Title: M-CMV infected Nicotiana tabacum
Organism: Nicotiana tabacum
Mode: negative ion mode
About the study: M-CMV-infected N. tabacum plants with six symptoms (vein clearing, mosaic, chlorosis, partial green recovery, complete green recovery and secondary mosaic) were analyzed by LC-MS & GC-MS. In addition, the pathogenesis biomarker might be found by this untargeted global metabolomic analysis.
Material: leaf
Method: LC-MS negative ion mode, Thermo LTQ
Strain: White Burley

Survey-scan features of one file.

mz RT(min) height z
370.3 3.07 1.5e3 -
372.3 3.07 1.1e3 -
248.2 3.07 9.7e2 -
822.3 3.07 8.0e2 -
369.0 3.08 1.5e3 -
405.2 3.08 9.3e2 -
246.4 3.08 8.5e2 -
317.5 3.09 2.1e3 -
237.0 3.09 1.7e3 -
293.1 3.09 1.2e3 -
316.3 3.09 1.2e3 -
684.3 3.09 1.0e3 -
448.4 3.09 9.7e2 -
296.4 3.09 7.8e2 -
464.3 3.09 7.4e2 -
716.5 3.09 3.8e3 1
362.1 3.09 3.4e3 -
445.2 3.09 2.2e3 1
315.2 3.09 1.9e3 -
197.1 3.09 1.5e3 -
708.4 3.09 1.2e3 -
747.5 3.09 1.1e3 -
407.3 3.09 1.0e3 -
786.3 3.09 9.8e2 -
263.1 3.09 9.7e2 -
679.1 3.09 8.6e2 -
423.2 3.09 8.3e2 -
249.1 3.10 1.5e3 -
404.3 3.10 1.5e3 -
725.3 3.10 1.2e3 -
730.3 3.10 1.1e3 -
746.2 3.10 9.2e2 -
417.3 3.11 3.5e3 -
437.3 3.11 1.7e3 -
383.2 3.12 9.2e2 -
424.4 3.12 8.4e2 -
146.0 3.13 4.5e3 -
645.3 3.13 1.0e3 1
291.2 3.13 8.9e2 -
683.2 3.13 7.3e2 -
435.3 3.14 1.6e3 -
409.3 3.14 1.2e3 -
316.9 3.14 1.1e3 -
433.3 3.14 1.1e3 -
471.2 3.14 1.0e3 -
837.4 3.14 8.4e2 -
614.4 3.14 7.5e2 -
229.0 3.14 2.2e3 -
643.2 3.14 2.2e3 1
430.2 3.14 2.1e3 -
449.2 3.14 1.3e3 -
160.2 3.14 1.1e3 -
491.5 3.14 8.8e2 -
501.3 3.14 7.6e2 -
459.3 3.14 7.3e2 -
869.4 3.15 4.5e3 1
214.2 3.15 4.1e3 -
254.3 3.15 4.0e3 -
207.0 3.15 3.5e3 -
261.2 3.15 2.6e3 1
523.4 3.15 1.5e3 -
402.4 3.15 8.6e2 -
547.2 3.15 7.2e2 -
301.1 3.16 1.1e3 -
572.3 3.16 7.4e2 -
300.2 3.17 3.1e3 -
361.3 3.17 1.7e3 -
393.4 3.17 1.4e3 -
780.9 3.17 1.0e3 -
325.9 3.17 5.9e3 -
507.1 3.17 4.8e3 1
511.1 3.17 4.5e3 1
335.2 3.17 4.2e3 1
305.3 3.17 4.1e3 -
303.8 3.17 2.7e3 -
287.7 3.17 2.6e3 -
280.2 3.17 2.4e3 -
756.1 3.17 2.3e3 -
764.1 3.17 2.1e3 -
542.9 3.17 2.0e3 -
521.2 3.17 1.8e3 1
750.2 3.17 1.8e3 1
302.0 3.17 1.6e3 -
316.0 3.17 1.5e3 -
429.2 3.17 1.3e3 -
524.3 3.17 1.2e3 -
528.6 3.17 1.2e3 -
527.0 3.17 1.1e3 1
766.2 3.17 1.1e3 -
768.2 3.17 9.7e2 -
541.0 3.17 9.4e2 -
289.1 3.17 9.3e2 -
759.5 3.17 9.0e2 1
515.3 3.17 8.9e2 -
505.3 3.17 8.3e2 -
328.0 3.18 5.9e3 1
754.1 3.18 5.3e3 1
752.1 3.18 5.3e3 1
289.9 3.18 2.6e3 -
327.1 3.18 2.5e3 -
